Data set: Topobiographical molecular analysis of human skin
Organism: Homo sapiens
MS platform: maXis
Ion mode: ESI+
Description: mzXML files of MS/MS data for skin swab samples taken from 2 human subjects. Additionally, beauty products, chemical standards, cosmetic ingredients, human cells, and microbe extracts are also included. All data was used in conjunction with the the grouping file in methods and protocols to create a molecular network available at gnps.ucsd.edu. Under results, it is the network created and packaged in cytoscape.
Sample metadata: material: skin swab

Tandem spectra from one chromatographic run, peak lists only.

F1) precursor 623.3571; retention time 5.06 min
mass	97.104	110.077	119.090	125.062	141.089	151.048	177.105	183.095	209.081	248.243	307.190	337.104	366.160	376.231	427.175	584.304	620.382	621.394
Abundance	50	50	50	56	50	54	61	52	52	50	52	72	65	52	100	80	98	59

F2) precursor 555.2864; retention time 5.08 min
mass	125.097	131.084	173.139	199.121	227.131	245.135	387.232	397.229	399.258	437.247	495.212	503.320	505.352	518.342	521.346	552.318	553.297	553.338
Abundance	52	57	69	54	80	56	70	72	54	59	82	63	67	52	63	65	100	54

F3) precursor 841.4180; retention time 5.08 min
mass	91.055	93.072	119.083	121.105	129.067	169.106	190.102	195.104	199.113	274.107	279.178	306.917	361.171	481.225	610.318	661.286	685.852	839.459
Abundance	95	62	62	62	93	79	74	64	88	67	64	64	100	64	74	74	74	74

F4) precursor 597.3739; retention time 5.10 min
mass	107.085	125.096	133.098	145.104	163.108	187.150	227.118	236.131	283.153	289.175	319.151	365.136	370.243	383.201	564.322	581.361	594.372	595.346
Abundance	26	32	21	19	20	19	20	23	23	20	20	26	32	20	23	22	21	100

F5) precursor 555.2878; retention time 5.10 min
mass	109.105	117.070	118.066	131.081	145.100	149.089	165.135	189.113	227.127	227.168	245.138	268.157	313.109	321.171	399.237	495.223	503.343	538.351
Abundance	58	100	44	75	49	53	56	44	70	47	56	70	46	44	54	89	53	54

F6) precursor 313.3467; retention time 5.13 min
mass	95.084	105.033	109.103	115.061	149.060	150.061	161.131	189.045	234.103	245.099	268.261	269.267	270.270	271.725	279.193	294.281	295.222	296.221
Abundance	6	18	6	6	100	16	6	7	7	7	38	13	7	6	9	19	8	6

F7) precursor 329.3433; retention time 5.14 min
mass	99.046	99.081	105.035	109.107	123.087	149.034	149.060	169.083	192.144	226.114	236.100	251.165	268.264	269.266	277.216	278.217	295.227	327.193
Abundance	11	10	26	7	8	8	85	7	8	8	7	7	100	44	7	7	21	7

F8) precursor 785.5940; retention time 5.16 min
mass	268.264	269.267	371.327	372.331
Abundance	100	20	76	15

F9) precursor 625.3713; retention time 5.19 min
mass	98.108	109.102	125.099	133.066	227.130	229.108	287.159	293.204	337.106	337.231	338.109	338.158	365.132	383.174	415.224	416.224	587.329	623.422
Abundance	9	9	24	13	19	12	9	10	100	12	24	13	15	13	14	14	10	19

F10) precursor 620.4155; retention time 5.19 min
mass	97.101	125.095	153.092	171.102	227.128	228.131	335.222	337.103	397.221	398.228	415.232	416.236	549.302	567.316	568.320	585.329	586.331	603.333
Abundance	9	21	17	26	36	12	9	17	32	13	100	22	18	38	26	83	16	22

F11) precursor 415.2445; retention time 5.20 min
mass	91.054	95.049	104.068	107.088	117.076	119.085	120.088	135.080	227.128	245.170	279.209	281.140	284.684	295.199	337.179	372.204	401.216	413.279
Abundance	6	5	5	5	5	100	12	29	5	5	4	8	4	5	4	7	12	6

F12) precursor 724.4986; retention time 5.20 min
mass	119.079	125.062	136.084	192.113	193.101	227.156	274.159	309.171	354.938	366.139	379.203	381.129	436.666	437.193	438.198	463.264	550.801	721.419
Abundance	9	10	9	11	12	11	12	9	11	12	9	21	11	100	32	9	11	9

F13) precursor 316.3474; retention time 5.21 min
mass	105.033	106.086	137.129	149.060	150.063	279.229	314.330
Abundance	30	14	6	100	20	6	5

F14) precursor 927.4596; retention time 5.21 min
mass	123.087	143.084	157.096	181.103	231.117	247.930	305.195	344.311	366.214	413.949	447.218	507.252	568.250	687.304	923.017	924.031	924.430	925.024
Abundance	48	50	48	56	53	53	73	85	50	60	55	58	71	52	82	100	69	48

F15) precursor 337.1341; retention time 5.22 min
mass	119.086	121.037	167.047	175.155	185.029	187.150	203.110	210.091	237.155	242.082	256.104	259.171	275.161	297.094	317.205	318.178	325.999	335.219
Abundance	5	5	6	5	6	4	6	6	4	7	5	5	5	5	5	4	5	100

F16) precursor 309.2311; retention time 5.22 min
mass	106.063	123.046	127.076	128.065	129.069	130.122	145.099	155.115	196.099	209.052	227.178	248.118	263.200	273.185	287.115	291.190	292.198	306.283
Abundance	48	47	53	45	41	40	47	55	41	50	62	50	62	65	43	100	45	43

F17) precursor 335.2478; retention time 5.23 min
mass	95.017	106.035	108.081	110.975	130.061	143.106	144.095	149.059	150.061	161.096	269.109	280.237	297.701	298.250	312.048	315.058	333.205	333.287
Abundance	23	19	18	21	21	20	22	100	40	21	23	21	24	19	21	19	30	29

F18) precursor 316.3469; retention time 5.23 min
mass	105.033	135.120	139.115	145.106	149.059	150.062	150.140	163.075	164.079	169.083	181.128	227.018	261.220	279.230	280.239	281.214	282.214	314.327
Abundance	40	7	6	9	100	9	6	40	12	7	7	7	7	15	8	20	9	7

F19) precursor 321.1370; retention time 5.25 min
mass	107.050	125.058	128.061	131.044	141.070	149.131	151.078	176.082	177.089	181.064	183.095	217.082	221.111	229.117	259.173	279.176	281.166	295.175
Abundance	84	54	100	52	46	46	80	60	68	54	50	48	46	46	48	50	54	88

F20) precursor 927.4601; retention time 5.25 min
mass	129.067	143.086	181.099	207.118	255.151	305.189	341.927	365.213	417.188	507.224	567.252	688.291	923.003	923.462	924.024	924.457	925.023	925.350
Abundance	55	36	37	52	30	31	29	31	31	29	41	34	100	32	43	29	34	30

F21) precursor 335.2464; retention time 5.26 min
mass	110.106	149.056	150.064	151.062	165.092	206.068	209.162	243.182	253.015	297.262	319.126	320.231	324.662	326.186	333.204
Abundance	47	100	83	40	34	33	43	34	36	43	36	43	38	41	40

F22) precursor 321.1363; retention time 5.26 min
mass	107.087	143.084	169.122	185.048	237.118	241.149	243.092	252.206	277.286	282.067	287.155	293.034	296.108	296.844	304.195	306.189	318.668	319.234
Abundance	68	77	87	81	100	71	74	71	81	71	74	74	74	71	77	77	74	71

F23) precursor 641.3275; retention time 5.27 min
mass	128.062	129.068	171.116	189.086	199.148	219.126	243.154	257.163	269.159	305.226	337.108	339.223	413.168	450.222	526.121	581.256	639.261	639.327
Abundance	28	100	55	37	36	28	28	33	32	29	30	33	28	30	33	43	32	46

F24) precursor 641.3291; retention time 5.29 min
mass	112.991	129.065	133.103	183.119	199.148	229.117	243.151	300.307	331.184	337.094	365.140	369.658	391.115	473.161	582.268	622.347	638.314	638.359
Abundance	95	62	100	60	81	67	60	60	71	90	76	62	67	64	67	74	62	86

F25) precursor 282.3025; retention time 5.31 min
mass	107.089	121.101	133.098	163.075	166.057	179.172	205.124	211.078	211.206	221.185	240.227	249.044	249.187	252.264	254.288	262.195	264.270	275.141
Abundance	38	54	46	37	42	40	42	37	40	38	42	46	38	100	38	38	88	46

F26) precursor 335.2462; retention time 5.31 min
mass	107.085	123.043	134.105	149.058	150.065	156.113	163.111	171.028	179.082	185.159	205.951	209.147	242.141	247.132	304.938	315.090	315.125	333.202
Abundance	54	36	40	100	73	33	34	39	39	40	45	37	36	33	40	37	36	61

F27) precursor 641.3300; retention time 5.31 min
mass	91.057	100.079	105.063	123.080	137.991	145.107	149.096	187.082	207.114	212.137	215.048	221.117	252.269	282.279	288.241	300.294	569.477	638.315
Abundance	31	30	26	26	31	26	26	37	46	30	26	27	29	68	26	100	27	51

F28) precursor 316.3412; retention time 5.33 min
mass	95.087	100.892	105.034	106.036	107.089	147.119	149.060	150.063	177.089	181.080	223.090	227.063	255.230	257.146	281.211	284.845	294.161	299.257
Abundance	7	7	57	8	7	7	100	17	11	7	7	8	10	7	7	9	8	10

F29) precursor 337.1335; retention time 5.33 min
mass	129.087	139.150	145.096	149.099	155.082	162.981	185.010	195.094	209.196	219.099	219.138	222.114	241.078	247.078	267.010	285.151	299.078	335.220
Abundance	13	13	16	13	13	14	13	14	19	14	20	14	16	18	13	15	15	100

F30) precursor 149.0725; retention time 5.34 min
mass	105.033	106.038
Abundance	100	14

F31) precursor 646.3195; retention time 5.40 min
mass	105.033	149.060	150.062	315.123	337.105
Abundance	7	48	9	21	100

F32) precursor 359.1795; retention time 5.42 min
mass	105.034	149.059	150.064	163.076	164.077
Abundance	41	100	15	63	7

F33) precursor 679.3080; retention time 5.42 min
mass	337.106	338.108	365.136	366.141	367.143	677.385
Abundance	55	9	100	27	5	4

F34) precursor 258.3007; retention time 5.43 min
mass	105.033	163.074	164.078	173.010	178.032	209.035	240.268	241.275	249.140
Abundance	44	96	23	16	14	13	100	18	15

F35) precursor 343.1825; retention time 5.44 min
mass	105.033	106.036	117.008	128.938	139.075	163.075	163.154	164.076	177.010	183.106	205.121	209.190	211.211	227.186	273.107	282.287	334.181	341.259
Abundance	68	12	5	5	5	100	6	20	5	6	6	6	5	5	6	5	5	18

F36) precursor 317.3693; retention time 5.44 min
mass	105.034	106.036	149.060	150.063	193.161	245.227	246.231	263.236	279.230	281.251	299.263
Abundance	27	5	100	30	5	8	6	6	5	5	4

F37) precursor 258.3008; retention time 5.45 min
mass	101.064	105.031	117.095	125.098	126.101	139.072	151.114	163.076	171.100	179.146	189.113	190.115	219.049	238.145	239.140	240.268	243.086	256.262
Abundance	31	41	22	25	26	22	22	73	100	26	48	39	23	25	23	45	22	27

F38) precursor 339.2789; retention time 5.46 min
mass	337.104
Abundance	100

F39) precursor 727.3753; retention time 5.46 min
mass	141.073	143.086	159.118	171.085	183.117	197.124	213.113	225.166	226.171	267.163	294.209	483.200	533.998	543.292	631.401	648.321	675.417	724.387
Abundance	96	81	64	68	72	64	100	91	70	62	57	57	57	60	60	72	74	62

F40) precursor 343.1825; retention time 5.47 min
mass	105.033	163.076	164.078	282.279
Abundance	33	100	14	5

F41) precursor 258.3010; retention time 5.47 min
mass	91.057	97.104	105.038	107.038	111.116	127.074	129.972	131.017	143.105	148.115	163.075	163.113	164.073	177.126	189.086	225.195	229.120	240.266
Abundance	24	32	24	26	24	22	30	23	21	22	100	21	45	42	31	23	23	72

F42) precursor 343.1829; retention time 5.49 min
mass	105.033	106.037	163.076	164.078	282.279	326.307	327.248
Abundance	49	8	100	21	4	6	4

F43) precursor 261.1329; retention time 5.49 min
mass	109.096	119.088	127.035	127.080	155.981	169.127	179.106	199.098	199.146	205.164	215.025	219.084	258.125	258.281	259.277
Abundance	42	35	53	40	35	35	38	42	38	35	42	42	44	27	100

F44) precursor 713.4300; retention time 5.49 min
mass	97.027	123.115	125.096	187.112	215.147	227.128	233.070	243.030	321.207	338.114	411.259	414.248	430.238	436.246	453.328	558.226	593.834	711.420
Abundance	63	63	84	60	63	91	58	60	65	100	58	60	63	74	65	65	65	77

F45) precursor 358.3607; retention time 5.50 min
mass	105.033	106.038	163.075	164.080
Abundance	40	5	100	11

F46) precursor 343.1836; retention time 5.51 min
mass	105.034	106.036	107.040	137.129	153.090	157.118	163.075	164.078	166.128	193.121	223.170	223.221	256.088	341.273
Abundance	43	11	4	4	5	5	100	10	4	7	4	5	5	5

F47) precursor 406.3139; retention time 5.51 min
mass	93.062	105.074	107.052	125.096	149.026	184.067	201.149	205.167	227.128	229.168	236.118	245.139	246.148	349.274	365.141	371.242	372.245	404.275
Abundance	10	9	9	11	15	9	31	10	71	11	10	24	15	9	14	100	59	13

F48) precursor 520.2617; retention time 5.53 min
mass	105.034	106.039	138.066	149.060	163.075	193.086	201.106	243.188	293.102	294.105	319.936	337.131	338.131	345.177	359.703	360.271	503.332	517.273
Abundance	15	7	5	100	8	26	6	5	37	6	6	21	5	5	7	9	5	6

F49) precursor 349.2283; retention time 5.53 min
mass	121.033	131.085	147.115	149.060	151.096	165.053	191.035	203.122	229.111	236.106	237.223	239.103	241.128	242.135	245.192	324.662	333.197	347.215
Abundance	88	62	65	71	62	76	68	68	74	82	74	62	62	62	68	82	65	100

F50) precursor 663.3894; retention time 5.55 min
mass	105.068	125.097	213.126	227.125	323.230	335.228	337.109	349.198	365.139	373.222	402.237	483.265	620.242	621.360	625.356	627.350	630.455	661.366
Abundance	25	43	28	35	30	41	77	100	30	26	26	31	25	32	44	25	25	45

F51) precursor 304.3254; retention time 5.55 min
mass	111.118	113.061	114.065	129.128	142.059	143.089	145.068	155.084	189.124	212.236	219.137	249.136	268.901	286.132	286.259	286.286	287.185	302.232
Abundance	43	41	43	39	65	39	45	47	43	100	88	41	43	53	45	49	47	71

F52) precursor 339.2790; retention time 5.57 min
mass	163.075	337.104	337.276
Abundance	12	100	6

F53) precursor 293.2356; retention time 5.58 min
mass	105.032	119.087	125.097	135.083	137.132	149.094	153.088	187.117	205.123	209.121	223.132	224.138	231.210	259.208	275.203	276.212	277.216	291.188
Abundance	38	32	37	35	33	57	34	29	31	44	100	37	35	28	66	47	55	40

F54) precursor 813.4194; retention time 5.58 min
mass	105.069	121.099	155.083	179.082	195.118	196.113	210.147	251.178	296.307	311.206	371.230	453.220	732.341	733.353	733.465	734.397	810.421	811.367
Abundance	52	55	39	41	98	41	33	100	37	34	98	55	41	32	32	48	32	38

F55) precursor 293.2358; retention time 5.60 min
mass	95.048	105.070	131.085	138.096	141.091	148.117	151.111	152.114	163.110	165.121	175.113	177.127	192.145	223.134	237.152	275.202	276.200	291.199
Abundance	15	24	15	15	20	16	100	23	17	15	15	37	15	33	18	42	15	21

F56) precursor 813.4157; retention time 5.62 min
mass	109.076	117.073	119.083	134.105	167.088	182.103	223.150	251.177	287.155	337.113	349.208	372.231	505.317	732.350	809.393	811.369	811.462	811.509
Abundance	41	45	41	41	41	48	56	100	45	45	42	44	41	42	70	50	47	62

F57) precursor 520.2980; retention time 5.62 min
mass	105.033	105.072	111.080	117.092	125.000	163.075	164.078	184.072	201.002	221.111	222.125	239.130	265.100	353.186	369.128	377.115	379.706	517.308
Abundance	25	12	10	17	10	100	19	18	9	14	9	14	9	9	9	9	10	15

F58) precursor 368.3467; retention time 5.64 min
mass	89.070	101.058	106.084	107.089	129.067	175.118	179.144	185.048	189.165	197.047	209.153	277.217	307.264	308.269	326.028	351.251	366.139	366.321
Abundance	8	8	18	7	7	8	12	7	8	8	8	9	37	21	8	20	100	9

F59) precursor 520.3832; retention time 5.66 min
mass	104.107	105.032	117.090	124.997	126.005	149.024	161.093	163.076	183.115	184.073	185.079	188.155	207.063	221.118	222.977	265.108	308.231	502.326
Abundance	53	40	27	31	11	17	11	70	12	100	21	11	14	20	10	16	10	15

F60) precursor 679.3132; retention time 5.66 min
mass	337.104	338.109	365.136	366.140
Abundance	47	12	100	21

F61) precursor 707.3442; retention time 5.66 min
mass	95.087	125.100	135.120	195.151	209.055	215.060	320.160	337.105	349.207	362.158	365.137	366.138	367.141	388.202	434.177	467.156	495.218	705.410
Abundance	8	6	7	6	6	6	7	7	8	8	100	33	7	6	7	7	6	8

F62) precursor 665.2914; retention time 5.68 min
mass	189.121	209.049	337.103	338.108	339.114	345.683	351.120	352.124	353.124	458.345	459.342	645.461	663.399
Abundance	4	4	43	10	6	4	100	23	6	5	5	5	4

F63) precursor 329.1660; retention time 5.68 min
mass	91.056	94.041	105.035	109.063	119.048	146.063	149.059	149.089	150.067	163.075	165.015	183.098	195.145	217.041	255.141	286.297	293.212	327.217
Abundance	11	5	36	6	22	6	100	5	6	37	5	5	5	5	5	5	13	6

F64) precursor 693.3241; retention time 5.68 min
mass	120.090	132.093	149.067	195.118	233.188	273.196	337.065	349.204	351.119	352.127	365.136	366.141	367.207	407.245	424.721	467.319	580.278	691.437
Abundance	10	9	8	9	8	10	8	8	100	23	70	46	9	8	9	9	8	10

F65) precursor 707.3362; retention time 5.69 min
mass	151.079	173.117	175.977	184.075	205.081	247.154	265.149	333.200	345.210	365.135	366.137	367.145	413.047	488.036	532.272	703.432	705.361	705.441
Abundance	8	7	7	14	9	8	8	9	8	100	26	10	8	7	9	8	8	9

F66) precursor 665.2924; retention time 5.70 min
mass	105.072	107.083	225.018	335.221	337.105	338.109	339.376	343.155	351.121	352.122	353.119	365.150	393.714	406.224	439.683	565.342	662.374	663.318
Abundance	4	7	4	5	59	25	5	5	100	23	4	4	4	4	4	5	8	5

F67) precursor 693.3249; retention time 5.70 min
mass	139.122	149.138	227.138	327.080	351.120	352.128	353.129	365.135	366.139	367.089	367.139	437.264	503.231	528.212	690.363	690.415	691.461	693.333
Abundance	5	6	5	6	71	16	6	100	18	5	9	6	5	5	5	5	7	7

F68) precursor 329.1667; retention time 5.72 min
mass	91.053	105.033	107.087	119.048	121.099	125.131	134.109	138.136	149.059	150.062	157.123	163.075	164.080	184.067	185.102	189.168	275.199	293.225
Abundance	9	50	14	30	9	8	9	10	100	8	10	70	24	8	9	9	11	14

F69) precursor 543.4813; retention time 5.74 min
mass	105.071	125.091	137.094	143.106	231.123	272.221	273.225	279.193	337.101	346.682	352.266	369.237	370.235	450.302	459.240	507.495	508.001	541.352
Abundance	5	5	5	5	5	100	13	7	5	5	5	5	5	5	5	5	5	6

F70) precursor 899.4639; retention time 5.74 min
mass	91.053	117.069	129.068	131.087	143.084	167.084	193.099	221.136	233.134	249.163	277.194	337.210	339.217	419.222	518.277	540.261	599.286	839.374
Abundance	39	89	47	51	56	63	40	63	41	88	100	47	41	43	39	37	44	38

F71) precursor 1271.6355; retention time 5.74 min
mass	197.131	283.145	469.274	529.289	851.381	852.377	853.390	971.431	972.424	1031.440	1032.449	1091.471	1092.476	1151.489	1152.494	1211.514	1212.513	1268.594
Abundance	43	23	37	35	27	27	25	22	37	33	37	41	30	71	39	100	46	35

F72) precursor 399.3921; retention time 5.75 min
mass	296.295	297.297
Abundance	100	23

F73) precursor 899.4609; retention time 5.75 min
mass	129.065	133.100	141.035	165.068	183.117	195.118	213.166	277.193	277.203	399.236	431.298	441.256	458.258	479.235	539.255	559.768	719.338	819.392
Abundance	49	59	49	74	49	66	49	57	52	52	49	66	71	100	49	46	49	71

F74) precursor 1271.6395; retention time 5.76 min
mass	118.076	307.851	589.315	851.371	911.390	1031.448	1032.456	1033.443	1091.463	1092.474	1093.468	1151.491	1152.494	1153.507	1211.522	1212.508	1267.563	1268.603
Abundance	33	35	40	54	82	76	54	32	100	59	36	70	78	51	55	47	42	63
